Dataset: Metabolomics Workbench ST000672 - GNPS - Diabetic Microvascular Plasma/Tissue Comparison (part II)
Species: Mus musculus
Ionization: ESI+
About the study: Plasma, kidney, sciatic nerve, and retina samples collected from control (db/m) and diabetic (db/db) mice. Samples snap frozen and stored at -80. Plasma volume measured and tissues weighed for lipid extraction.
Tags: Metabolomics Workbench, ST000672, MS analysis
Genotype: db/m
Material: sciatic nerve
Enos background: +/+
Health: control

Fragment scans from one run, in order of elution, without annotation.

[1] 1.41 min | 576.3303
576.3333 999
455.1870 484
496.4236 455
516.2411 305
88.1135 235
479.3976 228
479.1896 77
473.2022 36
559.3744 29
518.3306 27
517.2759 25
283.1776 25
515.1415 23
457.1993 22
559.3978 22
459.2488 20
89.0600 18
319.1943 18
558.2737 15
133.0827 15

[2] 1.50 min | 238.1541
238.1551 999
88.1137 423
196.1395 385
84.0837 349
154.0940 335
154.0654 260
160.0086 227
137.0746 187
196.1068 168
221.1472 148
196.1568 140
220.1492 118
196.9236 108
109.0377 94
137.9056 94
68.0508 82
87.0491 75
152.9320 74
112.0528 63
221.1682 59
196.0983 56
155.0802 50
221.0996 45
137.0356 35
165.0965 26
137.0475 23

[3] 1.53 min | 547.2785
184.0752 999
530.3829 758
467.4108 417
404.2391 349
403.2400 348
530.3666 244
450.3748 204
530.2039 200
336.2739 177
292.2386 165
59.0624 155
529.3491 155
133.0895 152
530.4122 133
185.0793 105
149.0963 94
530.2137 89
529.3246 89
529.3668 89
470.3180 84
133.0837 67
291.2309 66
86.0964 54
120.0903 42
119.0871 42
339.0204 35

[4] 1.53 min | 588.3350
588.3378 999
489.2284 243
570.4068 210
525.2862 202
105.0742 180
100.1140 143

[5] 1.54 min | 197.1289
197.1261 999
155.0802 480
113.0348 403
113.9548 184
154.9742 107
155.9788 94
114.9476 92
155.0462 54
152.9296 27

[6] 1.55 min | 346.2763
346.2736 999
329.0070 581
98.9847 302
252.9976 210
174.9914 174
251.0040 146
176.9854 69
329.0877 55
311.2289 53
328.2884 43
286.3017 34
121.0963 29
304.1701 23
59.0633 23
287.1903 23
226.0130 20
329.2461 18

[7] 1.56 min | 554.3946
496.3407 999
184.0734 150
554.3944 132
478.3294 69

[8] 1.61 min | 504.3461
504.3454 999
363.2945 143
486.2950 59
184.0744 45
445.2867 41
104.1084 28
486.3516 25
332.2915 20
125.0039 17
289.2526 17
444.2780 16
461.2472 14
240.0947 13
166.0677 13
213.1079 12
502.7195 9
502.7369 9
181.0192 8
164.0094 8
181.0298 7
469.3077 6
461.2600 6
191.1843 6
166.0586 5
360.2131 5
159.1140 5
86.0962 5

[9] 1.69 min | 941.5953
941.6011 999
462.2987 458
480.3107 425
339.2896 352
444.2916 32
444.3771 21
308.2978 19
518.3274 14

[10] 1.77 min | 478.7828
88.1141 999
434.2617 809
339.2944 735
443.3293 420
390.1926 416
337.2713 366
285.1433 318
449.2711 141
443.2691 140
391.2657 132
329.2036 121
308.2940 117
103.1305 90
102.1257 90
109.0813 69
95.0913 65
85.0290 61
430.7269 46

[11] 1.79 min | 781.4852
522.3582 999
781.4847 846
523.3591 437
544.3402 156
184.0735 106
541.8324 92
721.2729 85
459.2108 71
541.3359 68
504.3514 60
617.2321 60
505.3478 48
427.3640 47
104.1070 45
545.3444 44
485.2560 43
524.3630 37
581.2083 31
485.2719 30

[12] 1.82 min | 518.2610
457.2041 999
518.2617 828
459.2504 653
313.2731 58
104.1080 53
192.9571 50
475.2209 49
321.2122 47
136.9305 40
146.9818 31

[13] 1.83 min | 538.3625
538.3631 999
480.3416 673
184.0746 117
478.1873 83
462.3015 46
59.0619 39
532.3298 35
339.2918 32
505.1237 24

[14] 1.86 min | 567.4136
480.3125 999
567.4162 645
339.2932 259
462.2989 198
88.1144 81
534.2440 60

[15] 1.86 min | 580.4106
522.3574 999
580.4105 133
184.0740 118
504.3474 71
520.2623 32
457.2049 30

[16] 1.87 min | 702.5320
702.5355 999
642.3038 206
685.5084 94
544.3414 54
503.3028 43
539.2056 36
203.0079 32
528.3510 31
419.2609 29
133.0837 22
642.3383 22
606.2702 21
339.2893 16
518.2650 16
516.3701 15
221.1439 15
262.0815 14
606.2823 13
539.2665 12
265.2531 11
298.9760 9
184.0723 7

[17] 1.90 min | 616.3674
616.3669 999
517.2577 196
555.1588 103
100.1137 74
599.4322 54
571.1931 41
119.0870 38
555.1951 34
599.4633 31
556.2659 30
502.7493 29
457.1945 27
554.1973 24
397.1835 20
517.2865 19
537.2258 18
475.2166 17
564.3107 12
558.3417 12
518.2409 12
457.2132 11
300.2960 9
55.0637 8
557.1601 6

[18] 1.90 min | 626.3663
626.3686 999
542.3234 685
590.3457 165
608.3412 96
276.0633 62
544.3375 59
572.3276 49
188.0885 48
572.3488 44
122.0620 43
282.2767 33
463.2092 24
188.0982 24

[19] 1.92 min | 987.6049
987.6080 999
480.3072 244
508.3038 226
367.2885 127
462.2960 61
510.3605 50
339.2884 34
927.5297 19
339.3076 19
524.2564 18
447.2565 13
523.3510 11
502.3269 11
544.3367 7

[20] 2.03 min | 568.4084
510.3569 999
568.4073 142
184.0734 129
492.3464 72

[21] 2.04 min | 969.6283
532.3384 999
969.6285 819
506.3618 227
510.3589 89
473.2623 85
965.5643 47

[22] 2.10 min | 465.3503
293.3045 999
447.3076 726
311.3156 678
292.3005 170
391.2814 139
310.3118 128
463.8398 56
173.0195 30

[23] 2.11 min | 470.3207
470.3221 999
427.2814 823
409.2757 146
161.0184 133
347.3203 62
329.2997 43
409.2560 36
85.0285 28

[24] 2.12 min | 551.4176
464.3158 999
295.1941 277
493.3500 258
88.1131 138
292.2957 103
446.3042 102
310.3137 65
390.2847 59
492.3521 49
446.2858 43

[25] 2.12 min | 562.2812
502.2630 999
441.2107 859
562.2850 305
459.2216 48
161.9644 36

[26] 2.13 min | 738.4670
738.4667 999
510.3524 363
464.3067 219
623.5085 148
486.2735 147
511.3894 112
465.3181 96
510.3846 90
511.3547 84
559.3746 70
532.3398 69
678.4180 64
184.0732 60
721.4482 60
678.3665 58
293.2964 51
509.3790 50
185.0761 40
677.2916 39
464.2927 32
443.2569 31
348.2998 28
721.3762 20
596.2230 18
511.3747 17
464.3322 16
459.2050 16
445.2575 16
391.2862 15

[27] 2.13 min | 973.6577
510.3555 999
973.6685 299
509.2860 47
509.3804 41
508.2723 30

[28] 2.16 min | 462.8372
446.1218 999
446.3136 763
427.3000 498
324.9923 434
403.2851 345
342.0193 318
292.3059 265
426.3330 213
281.0673 115
239.1489 106
223.0695 103
429.0885 71

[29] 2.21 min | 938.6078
464.3177 999
486.2929 779
927.6202 374
938.6135 280
878.4757 121
443.2465 104
292.3009 72
878.4131 65
861.6088 65
878.4432 62
487.2835 58
465.3046 45
474.2980 41
446.2971 40
566.2414 37
653.5351 32
878.6074 31

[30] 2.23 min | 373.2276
295.1954 999
313.3315 450
284.2698 266
355.2130 206
356.1057 199
283.2648 150
338.2887 134
313.1707 100
356.1294 92
356.2915 92
356.2067 61
355.2669 61
88.1118 61
313.2046 57
264.2436 53
255.1360 52
165.0592 42
253.0470 39
373.2273 31

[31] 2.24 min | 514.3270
514.3245 999
454.1836 223
455.3063 136
425.2492 59
453.1853 42
479.3106 39
72.0830 37
411.2921 36
329.2170 24
136.0504 21
454.3132 19
397.4000 18
59.0636 17
102.1291 13
497.3264 10
425.2293 9

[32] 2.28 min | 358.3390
341.0950 999
358.3419 294
59.0629 248
256.9634 156
88.1126 36
229.0393 35

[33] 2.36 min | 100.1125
55.0576 999
100.1140 999
83.0879 892

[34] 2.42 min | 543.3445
543.3455 999
395.1810 140
506.3644 106
483.1986 75
104.1075 63
459.2206 36
513.8137 33
341.3086 30
504.8087 25
439.1893 19
236.9794 19
448.1190 18
506.2924 17
323.2178 16
316.9542 13
457.2042 10
447.2394 10
104.1214 10
513.7862 10
395.2142 9
483.1705 9
447.2141 8
162.9477 7
136.9308 7
323.3236 7
506.3182 6
503.2463 6
483.1544 6
447.2842 6
423.2211 6
373.2047 5
118.9180 5
184.0734 5
59.0654 5

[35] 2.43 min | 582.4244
524.3719 999
582.4257 135
184.0722 129
506.3612 69

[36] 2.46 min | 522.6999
184.0730 999
343.3260 547
104.1056 358
343.3412 278
132.1379 273
492.3012 222
505.3816 169
504.3321 169
464.3450 162
93.0578 121
459.2011 54
88.1108 47

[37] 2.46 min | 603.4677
321.2144 999
603.4610 769
542.2122 143
321.2442 90
542.2582 72
437.1882 64
395.1755 61
601.4267 57
541.2128 54
59.0693 47

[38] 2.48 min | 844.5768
844.5786 999
659.5961 170
562.3180 48
546.3361 21
184.0743 21
784.5102 17
740.6472 17
841.8779 13
447.2251 13
784.3699 13
546.3694 11
487.2831 10
562.2957 7
547.3645 7
506.2911 7
459.2298 7

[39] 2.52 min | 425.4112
425.4126 999
100.1147 916
326.3065 748
239.1508 471
240.1567 340
338.2224 301
324.1837 209
365.3651 186
305.2364 185
88.1149 155
133.0833 148
408.3388 138
237.1279 115
59.0666 113
338.1752 107
365.2549 103
408.3575 92
367.2312 63
327.2852 60
365.1901 59
304.9445 58
85.0269 53
149.0221 51
215.0235 49
367.2055 48
365.1178 47
365.2392 47
83.0874 47
199.1215 47
195.0930 46
134.0876 46
172.9752 44
305.2211 43
244.9097 39
102.1270 38
101.1112 33

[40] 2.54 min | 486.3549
486.3509 999
443.2606 242
88.1133 224
100.1163 78
428.3769 74
383.1190 57
469.3144 35
469.4398 28
426.0751 27
363.2953 25
426.0504 20
132.1441 19
425.2470 18
399.2489 18
306.2458 17
176.9935 16
271.1669 16
215.1237 14
135.1217 8
102.1300 7
